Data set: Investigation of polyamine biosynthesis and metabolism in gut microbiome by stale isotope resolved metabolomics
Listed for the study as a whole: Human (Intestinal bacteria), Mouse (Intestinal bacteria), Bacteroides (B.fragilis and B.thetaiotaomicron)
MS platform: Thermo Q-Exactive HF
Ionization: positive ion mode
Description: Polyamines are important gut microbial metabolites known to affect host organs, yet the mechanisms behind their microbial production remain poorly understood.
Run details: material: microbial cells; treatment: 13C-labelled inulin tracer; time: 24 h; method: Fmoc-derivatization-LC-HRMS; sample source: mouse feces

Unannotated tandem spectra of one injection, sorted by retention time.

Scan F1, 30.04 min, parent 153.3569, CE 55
- top (> 50 %): 62.7302, 63.3434, 65.4598, 75.9479, 87.0555, 104.4340

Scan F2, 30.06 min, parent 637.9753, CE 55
- top (> 50 %): 66.0654, 129.0536, 157.0031, 227.9079, 567.1330, 620.5756

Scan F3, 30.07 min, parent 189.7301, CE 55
- top (> 50 %): 51.0504, 58.9578, 69.9783, 115.9683, 170.2062

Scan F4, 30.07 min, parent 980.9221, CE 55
- top (> 50 %): 84.0350, 168.1018, 176.3893, 224.5956, 284.1532, 323.4463, 371.6072, 458.5662

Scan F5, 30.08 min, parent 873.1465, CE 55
- top (> 50 %): 63.0243, 93.9321, 137.8710, 208.0009, 235.2815, 271.0322, 368.8490, 400.8068

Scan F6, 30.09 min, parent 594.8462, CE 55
- top (> 50 %): 79.1683, 85.5838, 109.6594, 224.4235, 286.9920, 395.8073, 524.0206

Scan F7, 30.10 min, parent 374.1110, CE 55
- top (> 50 %): 50.0864, 53.3014, 53.5076, 53.7312, 54.3809, 70.8308, 74.9445, 75.1751, 84.2332, 96.0059, 111.5938, 139.6035, 177.8025

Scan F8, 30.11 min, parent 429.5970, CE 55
- top (> 50 %): 84.9193, 128.5268, 157.5248, 239.9780, 366.2254

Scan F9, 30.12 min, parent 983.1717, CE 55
- top (> 50 %): 101.9350, 103.9627, 130.0104, 705.5295

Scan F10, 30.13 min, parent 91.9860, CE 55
- top (> 50 %): 50.8253, 51.8333, 66.9082, 67.1340, 70.6848, 76.3688, 85.5298

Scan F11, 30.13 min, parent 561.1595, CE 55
- top (> 50 %): 64.9257, 74.8934, 103.9698, 151.0390, 167.1068, 212.2242, 216.2420, 228.2517, 468.3612, 558.6434

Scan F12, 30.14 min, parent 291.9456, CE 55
- top (> 50 %): 51.9850, 53.0175, 54.0707, 85.8905, 153.0112

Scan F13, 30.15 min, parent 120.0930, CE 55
- top (> 50 %): 53.1269, 62.0753, 67.5101, 72.7680, 85.6251, 85.8665

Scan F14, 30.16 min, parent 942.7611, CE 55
- top (> 50 %): 116.0135, 133.0043, 191.1583, 271.8604, 274.7495, 321.0275, 325.0693, 520.1636, 569.5381, 696.2361

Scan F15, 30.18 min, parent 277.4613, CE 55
- top (> 50 %): 52.0188, 69.0600, 125.0101, 185.2047, 237.0052, 245.2068

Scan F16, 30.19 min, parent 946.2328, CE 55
- top (> 50 %): 72.0160, 76.9800, 279.9959, 340.1211, 622.5212, 903.3953

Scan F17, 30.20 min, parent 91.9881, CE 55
- top (> 50 %): 54.9602, 73.5484

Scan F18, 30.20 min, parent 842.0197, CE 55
- top (> 50 %): 100.1299, 122.9289, 233.0388, 282.2371, 298.3321, 478.9510, 544.6500, 651.1754, 673.2975, 729.2520

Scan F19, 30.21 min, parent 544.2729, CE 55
- top (> 50 %): 52.8714, 78.4134, 85.8540, 122.3733, 283.2602, 326.4294

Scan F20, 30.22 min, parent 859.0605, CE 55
- top (> 50 %): 73.9409, 79.9053, 103.5406, 103.7309, 129.0034, 146.6187

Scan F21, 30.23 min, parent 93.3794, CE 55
- top (> 50 %): 50.7523, 57.3810, 77.9711

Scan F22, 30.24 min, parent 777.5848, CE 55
- top (> 50 %): 54.5498, 73.6244, 95.5659, 115.3408, 155.6654, 156.5995, 163.8031, 218.5405

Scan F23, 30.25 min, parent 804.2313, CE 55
- top (> 50 %): 315.7934, 354.9442, 726.5750

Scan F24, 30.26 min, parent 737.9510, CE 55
- top (> 50 %): 52.0160, 109.9889, 192.7697, 281.8140, 288.3056, 645.9156, 648.6467

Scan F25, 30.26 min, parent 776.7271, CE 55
- top (> 50 %): 66.9933, 73.9480, 151.1992, 498.1361

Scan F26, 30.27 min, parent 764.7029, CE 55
- top (> 50 %): 126.8504, 330.6721, 360.1160, 470.8375

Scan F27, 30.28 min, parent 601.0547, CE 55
- top (> 50 %): 138.0856, 262.7978, 362.6537, 531.1354

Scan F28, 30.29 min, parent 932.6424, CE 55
- top (> 50 %): 232.0955, 346.6761, 531.7737, 897.9825

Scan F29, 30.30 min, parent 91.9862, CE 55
- top (> 50 %): 65.4121, 71.4357

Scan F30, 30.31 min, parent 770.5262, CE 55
- top (> 50 %): 217.2529, 395.4278, 474.8005, 511.1031, 533.5334

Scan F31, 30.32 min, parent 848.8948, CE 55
- top (> 50 %): 62.8848, 91.1071, 119.8763, 257.9406, 294.2307, 328.2517, 721.1629

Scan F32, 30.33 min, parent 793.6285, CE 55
- top (> 50 %): 57.1704, 67.6318, 75.8577, 85.6753, 104.8012, 123.5213, 214.6171, 244.9018, 254.8537, 342.2043, 356.6479

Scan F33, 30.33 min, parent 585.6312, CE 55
- top (> 50 %): 69.0394, 107.1072, 226.0257, 444.1503

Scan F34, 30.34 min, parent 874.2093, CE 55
- top (> 50 %): 93.0274, 178.9959, 245.0215, 522.5703

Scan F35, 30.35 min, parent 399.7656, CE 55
- top (> 50 %): 55.4931, 55.8019, 58.4740, 83.8443, 94.7901, 105.2353, 110.4004, 248.7521, 308.4821, 325.9489

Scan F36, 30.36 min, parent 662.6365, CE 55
- top (> 50 %): 60.2444, 77.5008, 80.3120, 96.9613, 110.3760, 294.5415

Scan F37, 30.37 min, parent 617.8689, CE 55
- top (> 50 %): 62.1370, 64.4779, 64.8434, 81.6614, 89.6861, 297.2752, 389.1115

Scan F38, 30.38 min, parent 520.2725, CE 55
- top (> 50 %): 57.0102, 64.9475, 95.0722, 135.9121

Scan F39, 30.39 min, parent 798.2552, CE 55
- top (> 50 %): 58.9860, 91.9860, 761.9853, 777.1207

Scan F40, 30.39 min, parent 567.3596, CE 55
- top (> 50 %): 62.8969, 68.0281, 99.0010, 128.1050, 531.4196

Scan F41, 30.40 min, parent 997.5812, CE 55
- top (> 50 %): 103.9225, 360.7814, 446.2580, 522.4116, 703.4373, 719.8789

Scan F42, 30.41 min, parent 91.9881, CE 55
- top (> 50 %): 51.9447, 53.4660, 62.2004, 73.8002, 78.2217, 80.4085

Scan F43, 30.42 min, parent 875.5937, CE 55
- top (> 50 %): 68.6082, 71.1816, 72.2151, 107.2250, 137.9982, 173.4210, 174.3891, 186.0063, 187.9526, 361.5172

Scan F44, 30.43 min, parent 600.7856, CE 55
- top (> 50 %): 52.1336, 66.7145, 69.1178, 76.4816, 100.5675, 293.5053, 519.7816

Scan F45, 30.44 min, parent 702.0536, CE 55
- top (> 50 %): 269.8074, 307.2727, 344.8871, 450.2908, 672.5179, 688.0709

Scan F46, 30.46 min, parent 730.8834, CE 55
- top (> 50 %): 69.0730, 132.0203, 139.0368, 165.0708, 501.1682

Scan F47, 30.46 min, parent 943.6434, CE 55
- top (> 50 %): 65.8833, 83.9741, 107.0881, 111.9344, 164.0413, 204.1938, 367.2537, 707.7211

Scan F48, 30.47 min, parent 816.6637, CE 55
- top (> 50 %): 63.9095, 64.5555, 65.7107, 104.9861, 143.2138, 167.4166, 747.3527

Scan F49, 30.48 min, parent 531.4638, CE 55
- top (> 50 %): 54.6934, 55.9103, 86.2002, 89.5890, 149.5882

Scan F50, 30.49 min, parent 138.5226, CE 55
- top (> 50 %): 53.0965, 71.5005, 74.3437, 74.6231, 82.4603, 104.2832, 106.5344, 117.5192, 124.6520

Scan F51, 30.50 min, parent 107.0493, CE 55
- top (> 50 %): 51.0811, 61.1698, 70.8303, 83.3543

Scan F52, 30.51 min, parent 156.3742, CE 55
- top (> 50 %): 54.2158, 59.3323, 61.1182, 70.9362, 86.8620, 117.8269, 146.1418

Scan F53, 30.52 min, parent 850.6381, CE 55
- top (> 50 %): 76.9289, 102.0111, 244.8384, 278.2540, 841.2220

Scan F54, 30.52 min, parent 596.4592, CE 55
- top (> 50 %): 53.0029, 147.8512, 182.0046, 230.7975

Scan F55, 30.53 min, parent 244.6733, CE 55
- top (> 50 %): 79.0191, 92.0773, 197.8646, 198.0553, 242.9377

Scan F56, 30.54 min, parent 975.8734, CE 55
- top (> 50 %): 80.6247, 105.1471, 126.6326, 136.1592, 447.5093, 518.8668

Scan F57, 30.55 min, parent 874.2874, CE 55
- top (> 50 %): 105.0309, 111.1401, 151.9931, 721.8779

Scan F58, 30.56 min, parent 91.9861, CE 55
- top (> 50 %): 54.2378, 54.3195, 55.9923, 64.0553, 67.0080, 69.7742, 73.1913

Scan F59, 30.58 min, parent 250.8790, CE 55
- top (> 50 %): 50.1757, 50.2811, 52.0922, 60.6295, 138.6713, 147.5773, 156.3609, 205.3652

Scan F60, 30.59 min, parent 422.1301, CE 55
- top (> 50 %): 56.3684, 78.3000, 99.8577, 115.9712, 116.2861, 158.1795

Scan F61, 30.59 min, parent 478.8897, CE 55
- top (> 50 %): 52.1958, 56.6560, 58.6670, 62.1136, 83.6592, 151.3320, 193.0619, 246.3689, 278.6462, 399.2746, 436.0693

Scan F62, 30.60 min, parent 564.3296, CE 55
- top (> 50 %): 56.6906, 58.1191, 76.2865, 115.3503, 121.3514, 188.2957, 196.8899, 237.5580

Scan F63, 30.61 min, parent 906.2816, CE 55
- top (> 50 %): 98.7894, 116.1973, 126.0411, 170.7640, 201.6979, 212.3153, 342.4657

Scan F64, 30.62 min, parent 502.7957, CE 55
- top (> 50 %): 66.9423, 145.0387, 180.1997, 186.0557, 301.0796

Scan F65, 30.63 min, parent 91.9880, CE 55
- top (> 50 %): 63.3551, 66.5153

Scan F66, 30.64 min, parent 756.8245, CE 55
- top (> 50 %): 127.9057, 157.9124, 174.9121, 223.2710, 350.3905

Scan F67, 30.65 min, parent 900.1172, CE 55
- top (> 50 %): 139.1397, 487.0849, 556.3244, 757.6435, 785.5923

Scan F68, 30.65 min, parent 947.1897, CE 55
- top (> 50 %): 156.0559, 401.0909, 594.5730, 646.6839, 770.9357

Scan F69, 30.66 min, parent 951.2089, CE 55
- top (> 50 %): 66.9475, 80.9423, 109.9933, 155.9555, 205.0069, 239.0954, 241.9621, 396.6955, 453.8979, 518.7136, 521.3943, 789.8790, 881.2467

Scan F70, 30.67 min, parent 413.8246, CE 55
- top (> 50 %): 52.5911, 69.8207, 98.5790, 120.2239, 123.1957, 243.2399

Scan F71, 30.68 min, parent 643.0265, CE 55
- top (> 50 %): 50.9072, 52.0656, 70.0369, 94.1085

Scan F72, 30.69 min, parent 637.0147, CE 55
- top (> 50 %): 58.0542, 79.8811, 99.9701, 294.1418, 332.7897, 363.9991, 372.6974

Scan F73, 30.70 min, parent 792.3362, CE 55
- top (> 50 %): 239.2450, 306.1278, 332.6819, 508.8729, 695.3525

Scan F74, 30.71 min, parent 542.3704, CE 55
- top (> 50 %): 73.0655, 88.0370, 152.1619, 274.1018, 438.1290

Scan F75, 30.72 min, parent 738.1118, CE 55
- top (> 50 %): 81.9401, 119.8753, 226.9641, 299.0238, 606.1893

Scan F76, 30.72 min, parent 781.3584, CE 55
- top (> 50 %): 98.9394, 169.0380, 204.9476, 379.1399, 383.1467, 384.0466, 630.6029

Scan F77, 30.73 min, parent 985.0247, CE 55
- top (> 50 %): 78.1000, 91.9877, 225.0020, 402.7348, 552.1512, 670.9499, 872.4738

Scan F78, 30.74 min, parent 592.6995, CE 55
- top (> 50 %): 59.0909, 124.8457, 144.1634, 341.0357

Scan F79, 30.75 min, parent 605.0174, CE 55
- top (> 50 %): 58.9514, 122.0428, 132.9705, 137.9446, 169.0002, 271.1502, 340.1924, 414.3796

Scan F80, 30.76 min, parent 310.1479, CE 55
- top (> 50 %): 52.9637, 67.9571, 139.0170, 165.8848, 193.2127, 215.7897, 248.1639

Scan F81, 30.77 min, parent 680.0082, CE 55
- top (> 50 %): 50.1670, 56.6302, 56.8065, 66.8303, 67.2927, 67.5808, 68.8558, 86.8024, 188.3078, 230.7047, 410.7641, 531.3913

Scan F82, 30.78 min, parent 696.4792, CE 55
- top (> 50 %): 51.0630, 146.1606, 151.8067, 177.1380

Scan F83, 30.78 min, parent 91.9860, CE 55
- top (> 50 %): 56.1206, 56.5627, 58.5241, 61.0218, 70.2258, 80.0306

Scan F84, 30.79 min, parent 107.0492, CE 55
- top (> 50 %): 56.2197, 73.0941, 75.1492, 88.5143, 90.7317, 96.7101, 98.3236

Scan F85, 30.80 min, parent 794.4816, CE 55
- top (> 50 %): 65.2410, 65.2681, 79.3785, 128.8960, 179.9466, 260.6524

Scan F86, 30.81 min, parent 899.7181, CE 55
- top (> 50 %): 98.0348, 237.1887, 239.9774, 883.0116

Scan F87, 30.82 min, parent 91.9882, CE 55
- top (> 50 %): 50.0641, 51.4909

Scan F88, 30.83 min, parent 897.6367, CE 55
- top (> 50 %): 450.6678, 512.7283, 544.9257, 572.2780, 605.0192, 840.2745, 850.7711

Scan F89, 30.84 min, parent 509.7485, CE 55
- top (> 50 %): 98.0437, 129.0523, 131.0668, 134.0708, 137.0865, 231.2802, 269.8181, 326.8606

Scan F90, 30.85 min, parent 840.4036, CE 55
- top (> 50 %): 143.0146, 263.2544, 396.1405, 802.3545

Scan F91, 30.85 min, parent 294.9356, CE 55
- top (> 50 %): 58.6095, 66.7661, 69.5191, 82.6463, 85.2149, 160.1353, 239.8499, 284.5434
